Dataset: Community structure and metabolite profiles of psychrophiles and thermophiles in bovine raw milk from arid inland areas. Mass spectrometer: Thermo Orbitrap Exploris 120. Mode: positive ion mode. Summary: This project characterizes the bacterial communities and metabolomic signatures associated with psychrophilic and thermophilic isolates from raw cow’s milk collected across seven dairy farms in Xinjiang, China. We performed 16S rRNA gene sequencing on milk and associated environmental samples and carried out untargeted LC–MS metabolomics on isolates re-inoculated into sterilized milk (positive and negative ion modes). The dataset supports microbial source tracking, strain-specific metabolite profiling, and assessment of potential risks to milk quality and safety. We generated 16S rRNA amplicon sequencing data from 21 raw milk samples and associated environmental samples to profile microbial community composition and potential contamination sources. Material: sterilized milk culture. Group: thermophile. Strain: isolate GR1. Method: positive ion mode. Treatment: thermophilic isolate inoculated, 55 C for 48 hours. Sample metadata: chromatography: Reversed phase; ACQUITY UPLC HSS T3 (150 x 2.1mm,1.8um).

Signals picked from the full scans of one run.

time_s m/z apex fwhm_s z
41 184.0286 6.9e4 3 -
41 134.9919 6.4e4 3 -
41 145.0356 6.1e4 4 -
41 279.9110 5.1e4 7 -
41 198.9784 4.6e4 1 -
41 150.0146 4.2e4 4 -
42 177.9580 4.9e4 4 -
42 226.9123 4.4e4 4 -
42 273.9558 7.9e4 4 -
43 334.9158 7.0e4 2 -
43 467.8209 4.9e4 3 -
43 480.8524 4.5e4 3 -
43 548.8407 4.4e4 3 -
43 147.0312 4.3e4 9 -
43 350.8935 3.4e5 3 -
43 282.9055 3.0e5 3 -
43 418.8812 2.8e5 3 1
43 366.8660 1.9e5 3 -
43 298.8781 1.7e5 4 -
43 434.8534 1.5e5 3 -
43 315.8808 1.5e5 3 -
43 355.8738 1.0e5 3 -
43 196.9619 7.4e4 3 -
43 204.9574 6.1e4 2 -
43 368.8665 5.9e4 3 -
43 261.1316 5.8e4 7 -
43 402.9032 5.2e4 1 -
43 300.9165 5.2e4 2 -
43 470.8913 4.8e4 2 -
43 337.8631 4.7e4 3 -
43 250.1785 4.3e4 5 -
43 213.1104 4.1e4 4 -
43 535.8086 4.0e4 3 -
43 281.9054 3.4e5 3 -
43 486.8686 2.4e5 2 -
43 236.9076 2.2e5 3 -
43 170.9581 1.9e5 2 -
43 554.8561 1.9e5 2 -
43 473.8380 1.7e5 3 -
43 622.8441 1.6e5 2 -
43 252.8770 1.5e5 2 -
43 690.8309 1.4e5 2 -
43 408.9207 1.4e5 2 -
43 541.8255 1.3e5 3 -
43 413.2674 1.2e5 6 1
43 767.8440 1.2e5 1 -
43 340.9330 1.1e5 2 -
43 826.8065 9.8e4 2 -
43 277.9109 9.6e4 2 -
43 476.9093 9.4e4 1 -
43 894.7952 9.1e4 2 -
43 193.9741 9.0e4 3 -
43 612.8845 8.6e4 2 -
43 570.8288 8.5e4 3 -
43 312.0828 8.4e4 5 -
43 382.8358 8.1e4 2 -
43 544.8965 7.9e4 2 -
43 314.0985 7.8e4 2 -
43 638.8165 7.6e4 2 -
43 317.9030 7.5e4 3 -
43 436.8542 6.8e4 2 -
43 450.8240 6.4e4 3 -
43 312.9029 6.3e4 3 -
43 707.8431 6.3e4 1 -
43 680.8714 6.2e4 1 -
43 774.7907 6.1e4 2 -
43 597.8759 5.9e4 1 -
43 488.8734 5.8e4 2 -
43 745.7884 5.6e4 2 -
43 383.8688 5.3e4 4 -
43 224.9282 5.3e4 3 -
43 615.1413 5.0e4 3 -
43 352.8984 5.0e4 1 -
43 518.8116 4.8e4 2 -
43 586.7992 4.4e4 2 -
43 798.8288 4.4e4 1 -
43 729.8223 4.2e4 2 -
43 249.9158 4.1e4 3 -
44 832.8235 3.3e5 2 1
44 974.8171 3.2e5 1 -
44 508.8580 3.2e5 2 -
44 900.8112 2.9e5 2 1
44 349.8930 2.8e5 3 -
44 185.1153 2.7e5 5 1
44 576.8458 2.5e5 2 -
44 644.8334 2.2e5 2 -
44 411.8670 2.1e5 2 -
44 222.1131 2.1e5 4 1
44 712.8208 2.1e5 2 -
44 417.8805 2.1e5 2 -
44 968.7996 1.9e5 2 1
44 479.8546 1.9e5 2 -
44 361.8908 1.8e5 2 -
44 736.8592 1.7e5 1 -
44 699.8559 1.7e5 1 -
44 621.8433 1.7e5 2 -
44 389.8858 1.6e5 3 -
44 246.1107 1.5e5 2 -
44 804.8476 1.4e5 1 -
44 668.8712 1.4e5 1 -
